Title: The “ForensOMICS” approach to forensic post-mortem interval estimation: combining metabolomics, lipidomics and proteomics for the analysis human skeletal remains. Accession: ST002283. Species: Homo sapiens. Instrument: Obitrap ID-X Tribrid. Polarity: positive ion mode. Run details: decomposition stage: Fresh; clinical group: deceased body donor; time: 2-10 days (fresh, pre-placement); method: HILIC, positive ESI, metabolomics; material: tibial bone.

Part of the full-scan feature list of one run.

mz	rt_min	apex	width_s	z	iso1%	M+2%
455.260	3.93	1.0e5	6	-	-	-
411.223	3.93	9.7e4	13	-	-	-
259.139	3.93	9.3e4	6	-	-	-
252.133	3.93	8.9e4	5	-	-	-
140.070	3.93	8.7e4	7	-	-	-
477.242	3.93	8.1e4	5	-	-	-
433.205	3.93	7.9e4	4	-	-	-
254.111	3.93	7.8e4	9	-	-	-
238.058	3.93	7.3e4	4	-	-	-
401.261	3.93	7.3e4	8	-	-	-
181.096	3.93	7.2e4	11	-	-	-
819.507	3.93	6.7e4	15	-	-	-
713.007	3.93	6.7e4	9	-	-	-
201.123	3.93	6.6e4	5	-	-	-
245.094	3.93	6.6e4	4	-	-	-
555.312	3.93	6.3e4	16	-	-	-
402.245	3.93	6.3e4	5	-	-	-
428.261	3.93	5.9e4	10	-	-	-
735.020	3.93	5.8e4	3	-	-	-
480.425	3.93	5.6e4	56	-	-	-
418.169	3.94	1.2e5	6	-	-	-
356.192	3.95	8.6e4	6	-	-	-
264.094	3.95	5.7e4	7	-	-	-
344.192	3.96	2.4e5	6	1	18	-
141.065	3.96	2.0e5	6	-	-	-
378.176	3.96	1.8e5	6	1	21	-
320.120	3.96	1.4e5	6	-	-	-
280.126	3.96	1.3e5	6	-	-	-
201.159	3.96	1.2e5	6	-	-	-
317.144	3.96	1.2e5	4	-	-	-
341.181	3.96	9.4e4	8	-	-	-
528.124	3.96	7.9e4	2	-	-	-
429.244	3.96	7.4e4	8	-	-	-
412.218	3.96	5.8e4	8	-	-	-
181.058	3.97	2.9e5	4	-	-	-
140.052	3.97	2.7e5	5	-	-	-
228.133	3.97	2.4e5	6	-	-	-
298.139	3.97	1.5e5	6	-	-	-
121.039	3.97	1.4e5	5	-	-	-
426.197	3.97	5.6e4	10	-	-	-
396.223	3.98	2.2e5	6	1	18	-
300.190	3.98	1.5e5	4	-	-	-
138.066	3.98	7.3e4	8	-	-	-
437.235	3.98	6.0e4	8	-	-	-
361.108	3.99	1.4e5	6	-	-	-
295.137	3.99	1.0e5	6	-	-	-
436.215	3.99	1.0e5	6	-	-	-
365.142	3.99	8.6e4	6	-	-	-
529.296	3.99	7.5e4	6	-	-	-
191.971	3.99	6.8e4	6	-	-	-
211.107	3.99	6.0e4	9	-	-	-
266.110	4.00	2.8e5	10	1	15	-
731.957	4.00	1.4e5	6	-	-	-
250.115	4.00	1.2e5	6	-	-	-
349.182	4.00	1.1e5	5	-	-	-
210.084	4.00	9.7e4	6	-	-	-
305.156	4.00	8.6e4	8	-	-	-
482.260	4.00	8.3e4	6	-	-	-
880.612	4.00	7.0e4	22	-	-	-
210.123	4.00	6.2e4	9	-	-	-
198.123	4.01	8.5e4	5	-	-	-
199.107	4.01	8.2e4	13	-	-	-
273.155	4.01	5.7e4	6	-	-	-
103.099	4.02	1.2e5	2	-	-	-
203.040	4.02	8.6e4	9	-	-	-
494.810	4.03	2.5e5	8	-	-	-
471.794	4.03	1.5e5	6	-	-	-
280.089	4.03	1.4e5	4	-	-	-
131.081	4.03	1.1e5	10	-	-	-
226.068	4.03	8.8e4	5	-	-	-
453.783	4.03	8.4e4	6	-	-	-
694.317	4.03	6.9e4	5	-	-	-
404.190	4.03	6.2e4	7	-	-	-
866.094	4.03	5.9e4	3	-	-	-
552.684	4.04	1.2e5	2	-	-	-
382.208	4.04	1.2e5	7	-	-	-
282.119	4.04	1.0e5	6	-	-	-
764.546	4.04	1.0e5	4	1	63	-
536.402	4.04	9.1e4	7	-	-	-
258.107	4.04	8.3e4	4	-	-	-
282.105	4.04	7.5e4	3	-	-	-
636.443	4.04	7.1e4	8	-	-	-
924.136	4.04	6.4e4	29	-	-	-
406.205	4.04	5.7e4	5	-	-	-
710.446	4.04	5.7e4	5	-	-	-
848.512	4.04	5.6e4	12	-	-	-
101.059	4.06	2.0e5	3	-	-	-
245.112	4.06	1.4e5	5	-	-	-
158.024	4.08	2.1e5	5	-	-	-
203.138	4.09	3.5e5	7	-	-	-
159.538	4.09	1.8e5	6	-	-	-
552.349	4.09	1.8e5	3	-	-	-
753.971	4.09	1.3e5	2	-	-	-
549.060	4.09	1.2e5	2	-	-	-
102.105	4.09	1.2e5	3	-	-	-
469.359	4.09	9.2e4	9	-	-	-
593.086	4.09	7.7e4	3	-	-	-
425.310	4.09	6.7e4	4	-	-	-
141.113	4.10	2.6e5	5	-	-	-
293.242	4.10	2.1e5	9	-	-	-
160.679	4.10	1.8e5	6	-	-	-
173.459	4.10	1.7e5	4	-	-	-
143.081	4.10	1.5e5	2	-	-	-
533.339	4.10	1.1e5	10	-	-	-
836.586	4.10	1.1e5	14	-	-	-
120.080	4.10	7.4e4	7	-	-	-
274.139	4.10	6.6e4	9	-	-	-
993.745	4.11	9.3e4	9	-	-	-
393.209	4.11	8.4e4	9	-	-	-
544.336	4.11	6.8e4	5	-	-	-
161.114	4.12	2.4e5	5	-	-	-
159.535	4.12	1.1e5	3	-	-	-
160.683	4.12	1.0e5	6	-	-	-
299.170	4.12	6.7e4	7	-	-	-
578.076	4.14	1.9e5	4	-	-	-
112.086	4.14	1.7e5	9	-	-	-
553.723	4.14	1.1e5	6	-	-	-
622.103	4.14	9.4e4	6	3	93	-
489.313	4.14	8.6e4	7	-	-	-
665.794	4.14	8.1e4	4	-	-	-
554.392	4.14	6.6e4	8	-	-	-
213.170	4.14	6.6e4	5	-	-	-
197.128	4.14	6.2e4	7	-	-	-
921.688	4.14	6.0e4	19	-	-	-
144.982	4.15	2.9e5	111	-	-	-
777.541	4.15	2.5e5	13	-	-	-
300.154	4.15	1.9e5	15	-	-	-
144.113	4.15	1.8e5	5	-	-	-
731.456	4.15	1.6e5	4	-	-	-
687.931	4.15	1.6e5	7	-	-	-
607.093	4.15	1.6e5	5	-	-	-
511.326	4.15	1.3e5	6	-	-	-
539.048	4.15	1.3e5	3	-	-	-
901.622	4.15	1.2e5	4	2	76	-
160.130	4.15	9.9e4	2	-	-	-
533.841	4.15	9.1e4	2	-	-	-
570.455	4.15	8.8e4	9	-	-	-
775.983	4.15	8.7e4	7	-	-	-
651.119	4.15	8.2e4	18	-	-	-
729.589	4.15	7.5e4	7	-	-	-
612.502	4.15	7.3e4	34	-	-	-
252.133	4.15	7.3e4	6	-	-	-
656.528	4.15	7.1e4	12	-	-	-
538.343	4.15	7.1e4	5	-	-	-
125.070	4.15	7.1e4	6	-	-	-
877.662	4.15	7.0e4	8	-	-	-
773.615	4.15	7.0e4	7	-	-	-
636.778	4.15	7.0e4	8	-	-	-
800.557	4.15	6.9e4	7	-	-	-
735.020	4.15	6.7e4	9	-	-	-
822.553	4.15	6.6e4	3	-	-	-
467.224	4.15	6.2e4	7	-	-	-
668.981	4.15	6.1e4	9	-	-	-
326.377	4.17	2.4e5	9	-	-	-
646.467	4.17	1.7e5	5	-	-	-
441.244	4.17	1.5e5	7	-	-	-
858.098	4.17	1.5e5	6	2	67	-
249.159	4.17	1.5e5	3	-	-	-
155.117	4.17	1.3e5	5	-	-	-
384.223	4.17	1.2e5	6	-	-	-
428.249	4.17	1.2e5	6	-	-	-
749.036	4.17	1.1e5	5	-	-	-
385.207	4.17	1.1e5	7	-	-	-
322.136	4.17	1.1e5	13	-	-	-
580.428	4.17	1.0e5	10	-	-	-
567.694	4.17	9.2e4	6	-	-	-
452.393	4.17	7.5e4	14	-	-	-
793.061	4.17	7.3e4	13	-	-	-
568.476	4.17	6.9e4	10	-	-	-
346.139	4.17	6.9e4	6	-	-	-
721.504	4.17	6.6e4	6	-	-	-
556.439	4.17	6.6e4	6	-	-	-
841.521	4.17	6.5e4	9	-	-	-
685.563	4.17	6.4e4	5	-	-	-
486.302	4.17	6.2e4	4	-	-	-
129.065	4.17	6.2e4	7	-	-	-
510.354	4.17	6.2e4	6	-	-	-
614.481	4.17	5.7e4	11	-	-	-
680.804	4.17	5.6e4	4	-	-	-
170.092	4.18	1.6e5	5	-	-	-
328.197	4.18	1.3e5	5	-	-	-
424.218	4.18	1.2e5	6	-	-	-
311.170	4.18	1.2e5	6	-	-	-
463.227	4.18	8.4e4	5	-	-	-
385.148	4.18	7.7e4	7	-	-	-
153.065	4.18	7.7e4	7	-	-	-
409.218	4.18	6.9e4	3	-	-	-
363.165	4.19	9.1e4	9	-	-	-
450.231	4.19	5.8e4	10	-	-	-
113.107	4.20	3.2e5	5	-	-	-
150.058	4.20	2.2e5	4	-	-	-
172.040	4.20	1.1e5	4	-	-	-
154.097	4.21	3.3e5	4	-	-	-
143.081	4.21	3.2e5	5	-	-	-
279.156	4.21	1.3e5	4	-	-	-
135.091	4.21	9.3e4	4	-	-	-
314.110	4.21	7.0e4	3	-	-	-
651.454	4.21	6.4e4	10	-	-	-
158.128	4.23	1.6e5	5	-	-	-
275.102	4.23	1.5e5	5	-	-	-
139.047	4.23	1.4e5	5	-	-	-
489.242	4.23	1.4e5	8	-	-	-
160.133	4.23	1.2e5	5	-	-	-
141.102	4.23	1.1e5	6	-	-	-
247.107	4.23	8.9e4	5	-	-	-
646.968	4.23	6.1e4	8	-	-	-
583.249	4.23	6.1e4	4	-	-	-
157.060	4.23	5.8e4	10	-	-	-
467.260	4.24	8.3e4	8	-	-	-
203.138	4.26	2.0e5	6	-	-	-
669.322	4.26	1.8e5	6	1	38	-
156.076	4.26	1.8e5	5	-	-	-
110.060	4.26	1.1e5	7	-	-	-
523.668	4.26	6.0e4	16	-	-	-
325.148	4.26	5.6e4	10	-	-	-
351.163	4.27	1.8e5	7	1	15	-
312.154	4.27	1.7e5	7	-	-	-
329.181	4.27	1.2e5	9	-	-	-
365.179	4.27	1.1e5	5	-	-	-
337.148	4.27	7.7e4	7	-	-	-
152.081	4.27	7.5e4	5	-	-	-
294.105	4.27	7.2e4	5	-	-	-
378.174	4.28	1.3e5	5	-	-	-
266.110	4.28	8.1e4	5	-	-	-
356.192	4.28	7.8e4	12	-	-	-
212.069	4.28	7.0e4	5	-	-	-
612.759	4.28	6.5e4	16	-	-	-
343.197	4.28	6.3e4	6	-	-	-
278.110	4.28	6.0e4	6	-	-	-
509.378	4.28	5.7e4	7	-	-	-
144.065	4.30	5.7e4	6	-	-	-
114.102	4.31	2.7e5	5	-	-	-
184.107	4.31	1.1e5	5	-	-	-
238.118	4.31	9.4e4	6	-	-	-
240.095	4.31	9.0e4	9	-	-	-
436.216	4.31	7.5e4	9	-	-	-
477.242	4.31	6.3e4	6	-	-	-
414.234	4.31	5.8e4	12	-	-	-
236.100	4.32	1.7e5	5	-	-	-
214.118	4.32	1.5e5	4	-	-	-
111.091	4.32	1.4e5	10	-	-	-
508.374	4.32	1.4e5	7	-	-	-
126.102	4.32	1.2e5	3	-	-	-
115.086	4.32	1.0e5	4	-	-	-
455.260	4.32	8.5e4	6	-	-	-
252.095	4.32	6.8e4	5	-	-	-
139.086	4.32	5.7e4	6	-	-	-
311.133	4.33	6.2e4	8	-	-	-
518.319	4.34	1.6e5	7	1	36	-
305.084	4.34	5.7e4	4	-	-	-
284.159	4.34	5.6e4	11	-	-	-
137.045	4.35	2.0e5	5	-	-	-
128.106	4.35	1.6e5	5	-	-	-
281.123	4.35	9.1e4	6	-	-	-
462.231	4.35	6.0e4	7	-	-	-
201.159	4.37	1.9e5	6	1	15	-
532.238	4.38	1.2e5	7	1	40	-
100.086	4.39	1.9e5	4	-	-	-
762.530	4.39	1.2e5	5	1	40	-
252.108	4.39	8.8e4	5	-	-	-
278.061	4.40	2.0e5	6	-	-	-
371.192	4.40	1.7e5	9	-	-	-
384.235	4.40	1.2e5	5	-	-	-
463.078	4.40	1.2e5	5	-	-	-
280.059	4.40	1.1e5	5	-	-	-
132.101	4.40	8.2e4	6	-	-	-
363.165	4.40	7.9e4	5	-	-	-
518.051	4.40	7.8e4	2	-	-	-
527.039	4.40	7.3e4	5	-	-	-
115.075	4.40	6.8e4	6	-	-	-
554.391	4.40	5.7e4	10	-	-	-
766.544	4.40	5.6e4	4	-	-	-
211.107	4.42	7.4e4	8	-	-	-
533.024	4.42	6.2e4	3	-	-	-
173.460	4.43	2.9e5	2	-	-	-
307.136	4.43	2.6e5	7	1	15	-
285.155	4.43	2.2e5	7	1	18	-
462.084	4.43	1.8e5	5	-	-	-
297.046	4.43	1.7e5	9	-	-	-
158.092	4.43	1.7e5	5	-	-	-
268.128	4.43	1.3e5	8	-	-	-
155.081	4.43	1.1e5	7	-	-	-
172.107	4.43	1.0e5	6	-	-	-
208.107	4.43	9.8e4	5	-	-	-
223.087	4.43	9.7e4	7	-	-	-
393.174	4.43	9.0e4	6	-	-	-
242.113	4.43	9.0e4	7	-	-	-
156.112	4.43	7.3e4	5	-	-	-
480.307	4.43	6.4e4	5	-	-	-
192.159	4.43	6.3e4	4	-	-	-
412.218	4.43	6.1e4	4	-	-	-
297.118	4.43	5.9e4	5	-	-	-
126.066	4.46	1.4e5	6	-	-	-
408.185	4.46	6.3e4	9	-	-	-
183.076	4.47	3.6e5	7	-	-	-
267.003	4.47	2.4e5	8	-	-	-
128.081	4.47	2.0e5	6	-	-	-
469.024	4.47	1.1e5	8	-	-	-
238.058	4.47	9.6e4	7	-	-	-
299.044	4.47	8.1e4	7	-	-	-
405.062	4.47	7.7e4	9	-	-	-
300.036	4.47	6.7e4	6	-	-	-
421.058	4.47	6.1e4	7	-	-	-
612.424	4.47	6.1e4	6	-	-	-
438.297	4.48	9.0e4	7	-	-	-
369.176	4.49	7.6e4	6	-	-	-
471.021	4.49	6.4e4	7	-	-	-
245.160	4.49	6.1e4	7	-	-	-
482.019	4.50	2.8e5	6	1	16	61
494.322	4.50	2.5e5	7	1	23	-
221.016	4.50	1.9e5	7	-	-	-
329.192	4.50	1.9e5	5	-	-	-
197.091	4.50	1.6e5	6	-	-	-
109.076	4.50	1.5e5	6	-	-	-
239.033	4.50	1.4e5	7	-	-	-
316.197	4.50	1.3e5	7	-	-	-
269.001	4.50	1.3e5	7	-	-	-
173.459	4.50	1.2e5	3	-	-	-
286.175	4.50	1.2e5	5	-	-	-
456.244	4.50	1.1e5	8	-	-	-
223.014	4.50	8.4e4	8	-	-	-
271.175	4.50	8.1e4	4	-	-	-
553.019	4.50	7.7e4	12	-	-	-
495.039	4.50	7.7e4	4	-	-	-
393.209	4.50	6.4e4	14	-	-	-
202.118	4.50	6.1e4	6	-	-	-
422.051	4.50	5.6e4	6	-	-	-
253.128	4.51	7.6e4	5	-	-	-
170.080	4.52	1.4e5	7	-	-	-
342.213	4.52	2.6e5	4	1	12	-
146.092	4.52	2.2e5	5	-	-	-
110.060	4.52	1.1e5	6	-	-	-
198.123	4.52	9.6e4	7	-	-	-
169.096	4.52	9.5e4	7	-	-	-
203.138	4.52	8.1e4	7	-	-	-
312.165	4.52	6.2e4	8	-	-	-
309.095	4.52	6.0e4	8	-	-	-
229.129	4.52	6.0e4	5	-	-	-
329.181	4.53	1.8e5	8	-	-	-
143.081	4.53	1.6e5	5	-	-	-
213.170	4.53	7.1e4	6	-	-	-
482.359	4.55	1.4e5	7	-	-	-
182.089	4.55	1.1e5	6	-	-	-
192.076	4.55	9.1e4	6	-	-	-
168.065	4.56	1.4e5	6	-	-	-
114.102	4.58	1.7e5	5	-	-	-
593.086	4.58	9.2e4	10	-	-	-
740.461	4.58	7.8e4	9	-	-	-
383.192	4.58	7.2e4	7	-	-	-
524.707	4.58	6.1e4	5	-	-	-
844.584	4.58	6.1e4	8	-	-	-
609.385	4.58	6.1e4	16	-	-	-
757.033	4.58	5.8e4	12	-	-	-
864.036	4.58	5.6e4	14	-	-	-
792.560	4.59	1.6e5	22	-	-	-
665.919	4.59	1.2e5	46	-	-	-
690.493	4.59	1.2e5	15	-	-	-
249.122	4.59	1.1e5	7	-	-	-
312.154	4.59	1.1e5	6	-	-	-
721.505	4.59	1.1e5	8	1	70	-
351.163	4.59	1.1e5	13	-	-	-
696.435	4.59	1.0e5	3	1	47	-
640.534	4.59	9.5e4	6	-	-	-
771.049	4.59	9.3e4	7	-	-	-
902.124	4.59	9.0e4	3	-	-	-
611.051	4.59	8.1e4	11	3	83	-
397.207	4.59	8.1e4	14	-	-	-
577.867	4.59	6.4e4	7	-	-	-
441.245	4.59	5.7e4	15	-	-	-
201.159	4.60	1.8e5	5	-	-	-
281.121	4.60	1.6e5	6	-	-	-
422.200	4.60	1.6e5	9	-	-	-
607.761	4.60	1.1e5	3	-	-	-
599.879	4.60	1.0e5	20	-	-	-
400.218	4.60	9.9e4	15	-	-	-
463.227	4.60	8.4e4	6	-	-	-
597.749	4.60	6.8e4	9	-	-	-
136.075	4.60	6.7e4	5	-	-	-
612.758	4.60	6.7e4	5	-	-	-
118.122	4.60	6.5e4	4	-	-	-
376.159	4.60	5.8e4	6	-	-	-
666.129	4.60	5.7e4	8	3	119	-
102.127	4.60	5.6e4	12	-	-	-
139.097	4.62	6.5e4	5	-	-	-
244.128	4.63	1.6e5	7	-	-	-
522.999	4.65	1.5e5	6	3	82	-
493.983	4.65	1.1e5	9	-	-	-
307.137	4.65	1.1e5	9	-	-	-
158.117	4.65	8.0e4	5	-	-	-
184.107	4.65	7.0e4	6	-	-	-
475.227	4.65	5.6e4	13	-	-	-
151.086	4.66	1.2e5	6	-	-	-
112.050	4.66	1.1e5	5	-	-	-
585.333	4.66	9.6e4	5	1	40	-
159.076	4.66	6.7e4	8	-	-	-
185.091	4.66	5.7e4	8	-	-	-
419.189	4.66	5.7e4	7	-	-	-
607.093	4.67	1.4e5	4	-	-	-
583.408	4.67	8.7e4	4	-	-	-
636.778	4.67	7.0e4	5	-	-	-
